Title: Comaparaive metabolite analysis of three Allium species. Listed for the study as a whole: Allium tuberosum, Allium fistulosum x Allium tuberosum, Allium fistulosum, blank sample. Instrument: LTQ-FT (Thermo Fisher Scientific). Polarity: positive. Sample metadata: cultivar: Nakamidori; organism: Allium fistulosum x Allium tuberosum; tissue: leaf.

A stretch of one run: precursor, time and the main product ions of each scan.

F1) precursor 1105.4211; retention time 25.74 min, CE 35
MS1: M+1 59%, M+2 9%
peak_mz & rel_int \\
634.341 & 20 \\
666.328 & 25 \\
721.159 & 76 \\
739.356 & 59 \\
757.262 & 180 \\
788.317 & 43 \\
789.359 & 55 \\
796.139 & 42 \\
820.255 & 29 \\
883.218 & 42 \\
893.339 & 23 \\
901.350 & 23 \\
911.177 & 397 \\
915.069 & 21 \\
919.217 & 133 \\
943.265 & 169 \\
950.139 & 125 \\
951.200 & 68 \\
982.260 & 127 \\
1055.300 & 32 \\
1073.204 & 999 \\

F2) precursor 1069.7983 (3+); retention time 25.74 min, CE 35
peak_mz & rel_int \\
971.290 & 51 \\
977.226 & 80 \\
999.049 & 48 \\
1008.708 & 114 \\
1009.473 & 61 \\
1013.003 & 61 \\
1016.787 & 139 \\
1022.521 & 58 \\
1026.346 & 203 \\
1032.260 & 763 \\
1033.276 & 66 \\
1035.571 & 86 \\
1036.564 & 67 \\
1049.154 & 63 \\
1054.625 & 138 \\
1055.374 & 64 \\
1272.632 & 57 \\
1301.064 & 72 \\
1303.656 & 70 \\
1357.435 & 160 \\
1360.052 & 76 \\
1400.428 & 55 \\
1408.413 & 96 \\
1409.093 & 100 \\
1415.599 & 120 \\
1434.067 & 77 \\
1442.670 & 213 \\
1447.824 & 95 \\
1451.397 & 260 \\
1456.172 & 107 \\
1465.301 & 999 \\
1490.311 & 76 \\
1498.979 & 91 \\
1499.667 & 101 \\
1547.566 & 114 \\
1548.223 & 115 \\

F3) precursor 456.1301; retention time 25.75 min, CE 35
peak_mz & rel_int \\
162.113 & 32 \\
179.013 & 100 \\
202.037 & 76 \\
219.123 & 999 \\
251.069 & 138 \\
273.152 & 21 \\
308.101 & 123 \\
326.922 & 423 \\
348.153 & 507 \\
380.067 & 98 \\
381.039 & 71 \\
438.271 & 25 \\

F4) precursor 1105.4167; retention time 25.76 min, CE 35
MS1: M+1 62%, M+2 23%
peak_mz & rel_int \\
666.250 & 22 \\
721.289 & 65 \\
739.188 & 46 \\
757.190 & 197 \\
788.219 & 50 \\
789.194 & 39 \\
796.244 & 34 \\
820.219 & 36 \\
883.268 & 40 \\
901.270 & 23 \\
911.158 & 403 \\
919.256 & 129 \\
943.291 & 150 \\
950.193 & 140 \\
951.272 & 66 \\
982.194 & 101 \\
1055.386 & 20 \\
1073.223 & 999 \\

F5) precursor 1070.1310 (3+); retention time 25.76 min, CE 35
peak_mz & rel_int \\
962.559 & 63 \\
994.639 & 95 \\
1000.168 & 159 \\
1008.433 & 139 \\
1009.187 & 80 \\
1023.440 & 95 \\
1026.397 & 197 \\
1032.432 & 999 \\
1037.320 & 98 \\
1048.924 & 87 \\
1218.946 & 84 \\
1300.976 & 67 \\
1343.788 & 74 \\
1348.704 & 65 \\
1357.743 & 261 \\
1360.073 & 131 \\
1360.785 & 74 \\
1408.442 & 112 \\
1409.151 & 251 \\
1415.154 & 85 \\
1415.885 & 152 \\
1416.538 & 71 \\
1428.960 & 59 \\
1433.895 & 62 \\
1442.738 & 402 \\
1443.663 & 106 \\
1451.585 & 315 \\
1456.398 & 144 \\
1457.138 & 67 \\
1465.349 & 996 \\
1466.087 & 535 \\
1499.328 & 161 \\
1500.150 & 100 \\
1538.913 & 70 \\
1547.583 & 105 \\
1548.282 & 355 \\

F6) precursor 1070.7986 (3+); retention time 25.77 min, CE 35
peak_mz & rel_int \\
962.747 & 62 \\
968.355 & 66 \\
972.161 & 106 \\
1000.192 & 86 \\
1009.288 & 135 \\
1010.263 & 66 \\
1013.890 & 90 \\
1017.399 & 73 \\
1023.828 & 78 \\
1026.455 & 69 \\
1027.190 & 222 \\
1032.787 & 999 \\
1036.455 & 55 \\
1055.376 & 85 \\
1219.641 & 60 \\
1304.807 & 74 \\
1358.270 & 236 \\
1359.058 & 67 \\
1361.005 & 129 \\
1409.215 & 175 \\
1409.993 & 168 \\
1416.263 & 59 \\
1417.225 & 66 \\
1442.923 & 86 \\
1443.848 & 223 \\
1451.892 & 87 \\
1452.606 & 82 \\
1457.618 & 57 \\
1465.858 & 800 \\
1466.585 & 302 \\
1467.199 & 140 \\
1500.047 & 56 \\
1533.960 & 58 \\
1539.666 & 75 \\
1548.503 & 257 \\
1549.228 & 158 \\

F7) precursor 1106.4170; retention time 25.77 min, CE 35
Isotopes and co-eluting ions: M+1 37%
peak_mz & rel_int \\
634.386 & 28 \\
721.243 & 81 \\
722.306 & 33 \\
739.261 & 63 \\
740.300 & 38 \\
757.298 & 225 \\
758.313 & 124 \\
788.276 & 25 \\
789.194 & 79 \\
790.239 & 44 \\
796.189 & 44 \\
797.187 & 24 \\
820.274 & 41 \\
821.310 & 20 \\
857.364 & 22 \\
883.204 & 63 \\
884.293 & 39 \\
893.271 & 31 \\
901.348 & 29 \\
902.328 & 24 \\
911.224 & 447 \\
912.257 & 360 \\
919.247 & 171 \\
920.301 & 143 \\
943.217 & 181 \\
944.225 & 114 \\
950.151 & 118 \\
951.263 & 182 \\
952.296 & 55 \\
982.304 & 132 \\
983.352 & 75 \\
1056.421 & 40 \\
1073.211 & 999 \\
1074.268 & 848 \\

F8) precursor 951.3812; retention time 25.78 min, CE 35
peak_mz & rel_int \\
757.353 & 150 \\
789.300 & 103 \\
796.230 & 233 \\
828.197 & 73 \\
901.368 & 58 \\
919.234 & 999 \\
933.386 & 38 \\

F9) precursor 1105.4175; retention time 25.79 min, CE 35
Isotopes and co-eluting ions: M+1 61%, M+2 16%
peak_mz & rel_int \\
721.294 & 68 \\
739.216 & 48 \\
757.217 & 209 \\
758.241 & 23 \\
788.215 & 42 \\
789.205 & 37 \\
796.285 & 28 \\
820.149 & 33 \\
857.306 & 21 \\
883.245 & 50 \\
893.390 & 23 \\
901.369 & 29 \\
910.594 & 23 \\
911.203 & 392 \\
919.354 & 120 \\
943.260 & 179 \\
950.216 & 148 \\
951.367 & 77 \\
982.248 & 83 \\
1073.196 & 999 \\

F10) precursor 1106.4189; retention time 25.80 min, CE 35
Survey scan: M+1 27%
peak_mz & rel_int \\
634.185 & 38 \\
635.190 & 30 \\
721.214 & 64 \\
722.308 & 46 \\
739.202 & 78 \\
740.246 & 49 \\
753.231 & 25 \\
757.230 & 247 \\
758.266 & 184 \\
788.243 & 31 \\
789.258 & 81 \\
790.170 & 31 \\
796.131 & 31 \\
797.238 & 24 \\
820.259 & 42 \\
821.256 & 25 \\
858.423 & 23 \\
883.138 & 57 \\
884.240 & 41 \\
893.151 & 23 \\
902.292 & 36 \\
910.615 & 80 \\
911.351 & 440 \\
912.353 & 333 \\
919.268 & 182 \\
920.286 & 125 \\
943.233 & 167 \\
944.238 & 153 \\
950.257 & 115 \\
951.289 & 179 \\
952.337 & 79 \\
982.167 & 106 \\
983.301 & 130 \\
1056.350 & 45 \\
1073.246 & 978 \\
1074.286 & 999 \\

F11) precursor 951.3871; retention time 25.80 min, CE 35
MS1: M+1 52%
peak_mz & rel_int \\
721.196 & 21 \\
757.199 & 168 \\
789.225 & 171 \\
796.238 & 218 \\
828.250 & 66 \\
883.292 & 22 \\
901.428 & 63 \\
919.282 & 999 \\
933.453 & 46 \\

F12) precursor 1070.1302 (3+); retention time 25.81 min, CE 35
peak_mz & rel_int \\
977.574 & 108 \\
1000.322 & 63 \\
1001.046 & 50 \\
1009.040 & 86 \\
1010.054 & 95 \\
1013.678 & 60 \\
1017.554 & 70 \\
1023.209 & 141 \\
1026.737 & 113 \\
1032.796 & 999 \\
1033.635 & 74 \\
1036.148 & 57 \\
1037.113 & 79 \\
1051.962 & 55 \\
1055.355 & 143 \\
1219.387 & 50 \\
1273.245 & 60 \\
1304.291 & 110 \\
1353.399 & 49 \\
1358.333 & 134 \\
1361.180 & 54 \\
1392.775 & 49 \\
1409.410 & 163 \\
1410.181 & 72 \\
1416.161 & 135 \\
1417.103 & 74 \\
1434.830 & 80 \\
1442.852 & 51 \\
1443.742 & 273 \\
1451.978 & 341 \\
1456.958 & 135 \\
1465.913 & 937 \\
1466.792 & 390 \\
1499.880 & 156 \\
1548.504 & 324 \\
1549.377 & 86 \\

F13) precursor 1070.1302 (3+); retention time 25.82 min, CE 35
peak_mz & rel_int \\
972.225 & 92 \\
1008.692 & 77 \\
1009.699 & 112 \\
1017.186 & 93 \\
1022.642 & 79 \\
1023.381 & 70 \\
1026.357 & 220 \\
1032.475 & 999 \\
1051.918 & 82 \\
1055.157 & 168 \\
1254.430 & 62 \\
1303.878 & 75 \\
1357.773 & 202 \\
1358.616 & 117 \\
1360.216 & 146 \\
1380.934 & 92 \\
1386.307 & 66 \\
1409.203 & 373 \\
1415.747 & 101 \\
1416.498 & 82 \\
1434.148 & 80 \\
1442.683 & 206 \\
1443.475 & 138 \\
1451.500 & 113 \\
1452.143 & 165 \\
1456.738 & 116 \\
1464.934 & 371 \\
1465.776 & 984 \\
1477.373 & 71 \\
1491.241 & 68 \\
1499.522 & 164 \\
1500.214 & 79 \\
1519.540 & 64 \\
1547.644 & 190 \\
1548.328 & 235 \\
1555.354 & 64 \\

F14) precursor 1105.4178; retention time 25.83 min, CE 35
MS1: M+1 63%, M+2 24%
peak_mz & rel_int \\
634.392 & 23 \\
721.219 & 80 \\
739.316 & 60 \\
757.278 & 208 \\
788.185 & 38 \\
789.247 & 39 \\
796.329 & 22 \\
820.156 & 28 \\
883.234 & 50 \\
901.308 & 27 \\
911.175 & 440 \\
919.345 & 135 \\
943.194 & 153 \\
950.256 & 149 \\
951.412 & 51 \\
982.311 & 118 \\
1055.449 & 21 \\
1073.236 & 999 \\

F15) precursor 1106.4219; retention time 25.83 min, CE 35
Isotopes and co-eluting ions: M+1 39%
peak_mz & rel_int \\
721.160 & 43 \\
722.317 & 49 \\
739.293 & 40 \\
740.276 & 55 \\
757.251 & 161 \\
758.341 & 175 \\
788.461 & 36 \\
789.279 & 75 \\
790.261 & 41 \\
796.957 & 30 \\
820.288 & 22 \\
883.130 & 31 \\
884.247 & 61 \\
901.212 & 24 \\
902.343 & 22 \\
910.573 & 26 \\
911.236 & 260 \\
912.200 & 396 \\
919.257 & 99 \\
920.389 & 121 \\
943.236 & 131 \\
944.192 & 170 \\
950.156 & 79 \\
951.260 & 181 \\
952.314 & 55 \\
982.182 & 83 \\
983.234 & 108 \\
1056.288 & 30 \\
1073.239 & 567 \\
1074.232 & 999 \\

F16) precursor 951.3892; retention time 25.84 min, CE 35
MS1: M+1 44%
peak_mz & rel_int \\
757.159 & 161 \\
789.168 & 149 \\
796.223 & 199 \\
828.213 & 68 \\
883.248 & 22 \\
901.380 & 55 \\
919.269 & 999 \\
933.379 & 32 \\

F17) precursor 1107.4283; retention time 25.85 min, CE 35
peak_mz & rel_int \\
635.316 & 20 \\
722.148 & 31 \\
740.204 & 36 \\
741.149 & 56 \\
757.268 & 52 \\
758.181 & 115 \\
759.288 & 114 \\
789.415 & 28 \\
790.313 & 33 \\
791.328 & 39 \\
797.316 & 23 \\
798.396 & 21 \\
822.351 & 30 \\
884.488 & 26 \\
885.262 & 43 \\
903.273 & 25 \\
911.250 & 85 \\
912.251 & 192 \\
913.244 & 432 \\
920.175 & 61 \\
921.402 & 137 \\
944.085 & 80 \\
945.161 & 189 \\
951.207 & 27 \\
952.277 & 138 \\
953.168 & 60 \\
983.461 & 40 \\
984.322 & 80 \\
1057.208 & 29 \\
1074.408 & 348 \\
1075.405 & 999 \\

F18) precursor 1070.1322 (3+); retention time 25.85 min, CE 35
peak_mz & rel_int \\
968.316 & 81 \\
971.833 & 102 \\
992.948 & 71 \\
999.889 & 109 \\
1008.641 & 152 \\
1016.877 & 70 \\
1022.996 & 118 \\
1026.135 & 122 \\
1027.038 & 80 \\
1032.409 & 999 \\
1046.168 & 72 \\
1049.185 & 139 \\
1054.966 & 219 \\
1218.648 & 73 \\
1303.973 & 153 \\
1343.771 & 118 \\
1357.878 & 264 \\
1408.428 & 167 \\
1409.123 & 216 \\
1415.191 & 136 \\
1416.057 & 131 \\
1433.910 & 104 \\
1442.822 & 320 \\
1443.569 & 106 \\
1450.953 & 81 \\
1451.575 & 226 \\
1456.660 & 212 \\
1457.473 & 76 \\
1465.164 & 695 \\
1465.810 & 950 \\
1476.523 & 73 \\
1485.643 & 114 \\
1499.218 & 88 \\
1499.956 & 87 \\
1547.411 & 152 \\
1548.221 & 299 \\

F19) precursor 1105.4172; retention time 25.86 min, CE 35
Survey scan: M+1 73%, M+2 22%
peak_mz & rel_int \\
634.308 & 24 \\
667.347 & 21 \\
721.304 & 77 \\
739.346 & 57 \\
757.238 & 194 \\
788.277 & 35 \\
789.237 & 37 \\
796.122 & 37 \\
820.271 & 30 \\
883.413 & 43 \\
893.348 & 26 \\
901.264 & 28 \\
911.168 & 443 \\
919.340 & 184 \\
943.195 & 197 \\
950.265 & 163 \\
951.316 & 54 \\
982.212 & 115 \\
1055.370 & 26 \\
1073.205 & 999 \\

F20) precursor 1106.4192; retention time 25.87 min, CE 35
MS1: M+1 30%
peak_mz & rel_int \\
721.262 & 50 \\
722.190 & 63 \\
739.206 & 33 \\
740.271 & 45 \\
757.226 & 157 \\
758.200 & 177 \\
788.308 & 24 \\
789.281 & 74 \\
790.245 & 37 \\
796.127 & 24 \\
797.258 & 30 \\
821.329 & 28 \\
883.291 & 34 \\
884.348 & 56 \\
902.250 & 22 \\
910.668 & 44 \\
911.439 & 282 \\
912.417 & 327 \\
919.266 & 94 \\
920.231 & 122 \\
943.203 & 101 \\
944.177 & 140 \\
950.221 & 91 \\
951.251 & 161 \\
952.383 & 37 \\
982.315 & 75 \\
983.310 & 92 \\
1056.286 & 22 \\
1073.217 & 434 \\
1074.338 & 999 \\

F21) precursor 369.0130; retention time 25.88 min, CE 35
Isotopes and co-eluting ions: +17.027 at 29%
peak_mz & rel_int \\
113.000 & 77 \\
136.954 & 120 \\
153.091 & 24 \\
154.993 & 999 \\
197.094 & 32 \\
214.964 & 363 \\
353.074 & 50 \\

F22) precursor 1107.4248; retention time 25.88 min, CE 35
peak_mz & rel_int \\
635.183 & 24 \\
668.231 & 22 \\
723.277 & 31 \\
739.311 & 20 \\
740.327 & 34 \\
741.281 & 37 \\
757.538 & 48 \\
758.317 & 105 \\
759.213 & 109 \\
790.264 & 56 \\
797.746 & 24 \\
821.320 & 24 \\
885.174 & 41 \\
902.824 & 30 \\
911.306 & 57 \\
912.247 & 164 \\
913.185 & 320 \\
920.353 & 49 \\
921.261 & 127 \\
944.216 & 40 \\
945.192 & 145 \\
951.223 & 84 \\
952.342 & 117 \\
953.273 & 41 \\
982.688 & 29 \\
983.480 & 30 \\
984.290 & 90 \\
1057.310 & 30 \\
1074.515 & 343 \\
1075.387 & 999 \\

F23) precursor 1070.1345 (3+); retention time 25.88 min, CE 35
peak_mz & rel_int \\
977.585 & 65 \\
995.048 & 77 \\
1000.500 & 95 \\
1003.853 & 58 \\
1010.236 & 65 \\
1013.816 & 70 \\
1023.174 & 60 \\
1026.514 & 199 \\
1032.627 & 999 \\
1034.896 & 60 \\
1036.797 & 61 \\
1038.044 & 64 \\
1054.895 & 132 \\
1218.628 & 59 \\
1303.978 & 88 \\
1357.543 & 64 \\
1358.413 & 96 \\
1359.287 & 67 \\
1387.054 & 70 \\
1408.379 & 74 \\
1409.165 & 229 \\
1416.000 & 65 \\
1416.802 & 72 \\
1442.202 & 92 \\
1442.876 & 141 \\
1443.798 & 142 \\
1451.939 & 134 \\
1457.051 & 106 \\
1465.042 & 209 \\
1465.841 & 826 \\
1466.571 & 289 \\
1477.295 & 58 \\
1499.310 & 168 \\
1500.138 & 129 \\
1548.287 & 257 \\
1549.236 & 72 \\

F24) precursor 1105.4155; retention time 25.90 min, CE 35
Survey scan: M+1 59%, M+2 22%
peak_mz & rel_int \\
666.300 & 30 \\
721.288 & 60 \\
739.160 & 54 \\
757.209 & 180 \\
788.269 & 46 \\
789.309 & 42 \\
796.279 & 37 \\
820.209 & 47 \\
857.330 & 24 \\
883.291 & 25 \\
911.215 & 440 \\
915.232 & 21 \\
919.288 & 143 \\
943.239 & 223 \\
950.271 & 140 \\
951.259 & 76 \\
982.221 & 116 \\
1055.348 & 33 \\
1073.243 & 999 \\
1086.626 & 21 \\

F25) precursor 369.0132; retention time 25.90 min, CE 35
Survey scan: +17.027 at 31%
peak_mz & rel_int \\
112.881 & 79 \\
137.001 & 122 \\
154.883 & 999 \\
197.051 & 21 \\
214.929 & 386 \\
353.060 & 65 \\

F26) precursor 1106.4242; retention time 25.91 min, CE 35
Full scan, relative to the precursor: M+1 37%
peak_mz & rel_int \\
721.277 & 42 \\
722.236 & 40 \\
739.261 & 42 \\
740.332 & 42 \\
757.252 & 168 \\
758.327 & 168 \\
788.198 & 30 \\
789.235 & 67 \\
790.286 & 45 \\
791.277 & 23 \\
797.280 & 30 \\
821.162 & 29 \\
883.271 & 28 \\
884.391 & 28 \\
893.346 & 30 \\
902.345 & 26 \\
910.397 & 21 \\
911.184 & 267 \\
912.296 & 345 \\
919.242 & 110 \\
920.287 & 157 \\
943.210 & 158 \\
944.194 & 160 \\
950.159 & 75 \\
951.236 & 196 \\
952.383 & 70 \\
982.247 & 65 \\
983.196 & 80 \\
1056.553 & 23 \\
1073.250 & 570 \\
1074.229 & 999 \\
1087.401 & 33 \\
1088.379 & 23 \\

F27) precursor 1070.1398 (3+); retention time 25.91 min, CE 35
peak_mz & rel_int \\
977.744 & 63 \\
999.957 & 133 \\
1008.697 & 88 \\
1009.399 & 60 \\
1013.219 & 79 \\
1016.855 & 77 \\
1017.669 & 55 \\
1022.983 & 202 \\
1026.299 & 99 \\
1032.508 & 999 \\
1033.267 & 105 \\
1037.765 & 79 \\
1040.922 & 58 \\
1054.524 & 60 \\
1055.258 & 143 \\
1303.682 & 76 \\
1348.837 & 71 \\
1357.654 & 153 \\
1358.653 & 117 \\
1360.397 & 80 \\
1408.984 & 233 \\
1409.722 & 84 \\
1415.557 & 135 \\
1429.252 & 58 \\
1442.852 & 203 \\
1443.631 & 113 \\
1451.357 & 201 \\
1452.193 & 57 \\
1456.456 & 95 \\
1457.333 & 87 \\
1465.419 & 708 \\
1466.234 & 647 \\
1499.988 & 209 \\
1547.525 & 102 \\
1548.218 & 240 \\
1549.035 & 70 \\

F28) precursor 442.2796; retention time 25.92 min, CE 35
peak_mz & rel_int \\
288.247 & 75 \\
304.141 & 22 \\
306.180 & 999 \\
426.880 & 45 \\

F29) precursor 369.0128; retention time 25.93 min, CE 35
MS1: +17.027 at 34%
peak_mz & rel_int \\
112.984 & 57 \\
137.008 & 123 \\
153.135 & 31 \\
155.007 & 999 \\
215.057 & 382 \\
323.984 & 33 \\
351.248 & 28 \\
353.026 & 75 \\

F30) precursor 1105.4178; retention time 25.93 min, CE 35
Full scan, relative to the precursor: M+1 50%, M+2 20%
peak_mz & rel_int \\
666.342 & 45 \\
667.233 & 42 \\
668.372 & 53 \\
721.146 & 84 \\
739.257 & 41 \\
752.824 & 32 \\
757.227 & 200 \\
788.249 & 43 \\
789.259 & 61 \\
820.230 & 33 \\
828.489 & 26 \\
883.095 & 31 \\
893.130 & 27 \\
901.661 & 26 \\
910.622 & 47 \\
911.277 & 390 \\
915.176 & 25 \\
919.332 & 147 \\
943.304 & 220 \\
950.186 & 158 \\
951.264 & 110 \\
982.237 & 77 \\
1055.315 & 21 \\
1073.306 & 999 \\
1086.727 & 41 \\

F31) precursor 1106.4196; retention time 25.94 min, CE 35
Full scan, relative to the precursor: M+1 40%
peak_mz & rel_int \\
722.329 & 58 \\
740.172 & 29 \\
747.211 & 20 \\
757.102 & 68 \\
758.195 & 151 \\
789.272 & 56 \\
790.205 & 45 \\
797.521 & 33 \\
821.420 & 54 \\
884.213 & 33 \\
911.321 & 117 \\
912.319 & 330 \\
919.406 & 34 \\
920.302 & 152 \\
934.442 & 21 \\
943.395 & 71 \\
944.251 & 196 \\
950.316 & 37 \\
951.285 & 128 \\
952.355 & 83 \\
982.277 & 28 \\
983.276 & 108 \\
984.297 & 30 \\
1047.530 & 20 \\
1056.331 & 47 \\
1074.191 & 999 \\

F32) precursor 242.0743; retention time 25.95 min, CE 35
peak_mz & rel_int \\
70.973 & 41 \\
85.078 & 82 \\
121.160 & 34 \\
126.144 & 45 \\
130.113 & 270 \\
151.968 & 34 \\
161.869 & 92 \\
165.949 & 244 \\
168.113 & 86 \\
169.002 & 202 \\
170.117 & 535 \\
171.135 & 246 \\
173.093 & 42 \\
179.055 & 82 \\
180.057 & 129 \\
183.148 & 118 \\
186.041 & 55 \\
192.218 & 72 \\
196.106 & 515 \\
197.050 & 130 \\
198.120 & 196 \\
201.091 & 723 \\
203.989 & 999 \\
205.173 & 120 \\
205.892 & 389 \\
211.118 & 110 \\
216.861 & 350 \\
219.748 & 151 \\
221.108 & 38 \\
222.128 & 188 \\
223.006 & 92 \\
224.087 & 931 \\
225.004 & 521 \\
226.801 & 79 \\
233.205 & 24 \\

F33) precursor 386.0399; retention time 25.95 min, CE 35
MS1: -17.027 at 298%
peak_mz & rel_int \\
309.253 & 21 \\
334.223 & 20 \\
337.961 & 132 \\
338.930 & 155 \\
339.901 & 21 \\
342.234 & 44 \\
345.097 & 29 \\
349.958 & 872 \\
353.002 & 812 \\
354.868 & 547 \\
355.974 & 43 \\
358.308 & 24 \\
366.832 & 53 \\
367.813 & 727 \\
368.939 & 63 \\
370.174 & 270 \\
370.986 & 999 \\
372.146 & 96 \\
377.002 & 20 \\

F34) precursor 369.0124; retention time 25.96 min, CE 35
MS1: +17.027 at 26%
peak_mz & rel_int \\
112.939 & 69 \\
136.985 & 114 \\
153.005 & 23 \\
154.991 & 999 \\
197.108 & 29 \\
215.043 & 373 \\
327.119 & 37 \\
336.980 & 21 \\
353.069 & 120 \\

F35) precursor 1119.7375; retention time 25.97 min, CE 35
peak_mz & rel_int \\
499.558 & 100 \\
592.197 & 70 \\
619.069 & 390 \\
626.085 & 66 \\
670.140 & 74 \\
693.555 & 190 \\
700.177 & 130 \\
705.226 & 98 \\
710.603 & 84 \\
720.946 & 106 \\
744.623 & 196 \\
757.305 & 299 \\
796.472 & 118 \\
809.792 & 114 \\
811.826 & 96 \\
815.417 & 94 \\
838.435 & 215 \\
850.417 & 124 \\
859.429 & 84 \\
917.028 & 70 \\
946.563 & 92 \\
972.724 & 421 \\
976.996 & 366 \\
990.981 & 73 \\
1011.057 & 187 \\
1013.714 & 84 \\
1015.722 & 98 \\
1025.222 & 96 \\
1034.707 & 87 \\
1040.773 & 101 \\
1046.531 & 567 \\
1083.200 & 98 \\
1084.751 & 999 \\
1100.281 & 67 \\
1103.135 & 67 \\
1105.153 & 122 \\

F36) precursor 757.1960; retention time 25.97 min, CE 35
peak_mz & rel_int \\
269.982 & 64 \\
414.379 & 82 \\
416.218 & 79 \\
421.122 & 75 \\
427.210 & 81 \\
432.427 & 64 \\
476.664 & 59 \\
517.224 & 119 \\
527.482 & 75 \\
549.086 & 61 \\
551.096 & 229 \\
553.924 & 108 \\
558.995 & 999 \\
576.681 & 57 \\
593.278 & 199 \\
594.124 & 347 \\
594.935 & 281 \\
613.455 & 121 \\
621.359 & 62 \\
635.057 & 55 \\
659.243 & 103 \\
666.428 & 146 \\
667.421 & 63 \\
669.460 & 71 \\
675.478 & 126 \\
680.105 & 57 \\
682.240 & 80 \\
690.371 & 70 \\
693.317 & 73 \\
697.046 & 75 \\
720.579 & 199 \\
724.622 & 61 \\
738.255 & 94 \\
739.361 & 524 \\
743.427 & 57 \\
744.636 & 189 \\

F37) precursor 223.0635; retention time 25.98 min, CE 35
peak_mz & rel_int \\
207.051 & 999 \\
208.988 & 69 \\

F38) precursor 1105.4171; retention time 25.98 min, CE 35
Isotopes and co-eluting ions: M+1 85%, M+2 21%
peak_mz & rel_int \\
340.203 & 39 \\
485.228 & 43 \\
486.228 & 47 \\
487.461 & 39 \\
600.726 & 43 \\
666.270 & 157 \\
667.286 & 194 \\
668.275 & 98 \\
711.038 & 37 \\
713.298 & 31 \\
721.092 & 97 \\
739.214 & 73 \\
757.255 & 205 \\
788.264 & 105 \\
789.236 & 94 \\
796.383 & 72 \\
820.205 & 63 \\
857.216 & 49 \\
877.501 & 40 \\
893.272 & 164 \\
901.305 & 36 \\
911.310 & 463 \\
919.174 & 41 \\
925.113 & 92 \\
932.326 & 34 \\
942.727 & 37 \\
943.375 & 312 \\
950.247 & 120 \\
951.248 & 153 \\
982.314 & 135 \\
1029.261 & 35 \\
1045.534 & 44 \\
1046.303 & 110 \\
1055.377 & 63 \\
1073.190 & 999 \\
1086.558 & 105 \\

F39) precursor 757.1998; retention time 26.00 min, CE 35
peak_mz & rel_int \\
250.169 & 363 \\
287.231 & 349 \\
295.127 & 236 \\
307.972 & 268 \\
381.083 & 337 \\
450.264 & 189 \\
471.299 & 261 \\
473.295 & 398 \\
489.962 & 421 \\
517.252 & 378 \\
522.031 & 263 \\
531.688 & 294 \\
559.031 & 522 \\
560.024 & 373 \\
573.582 & 574 \\
581.221 & 393 \\
585.762 & 675 \\
592.149 & 353 \\
593.335 & 197 \\
594.638 & 999 \\
595.652 & 383 \\
621.134 & 456 \\
636.342 & 268 \\
669.290 & 307 \\
670.063 & 184 \\
681.527 & 538 \\
692.479 & 556 \\
695.541 & 895 \\
700.595 & 752 \\
703.168 & 235 \\
711.110 & 234 \\
713.374 & 263 \\
720.482 & 291 \\
734.173 & 195 \\
739.322 & 803 \\
748.946 & 413 \\

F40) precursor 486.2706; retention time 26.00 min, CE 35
peak_mz & rel_int \\
306.244 & 161 \\
350.125 & 999 \\
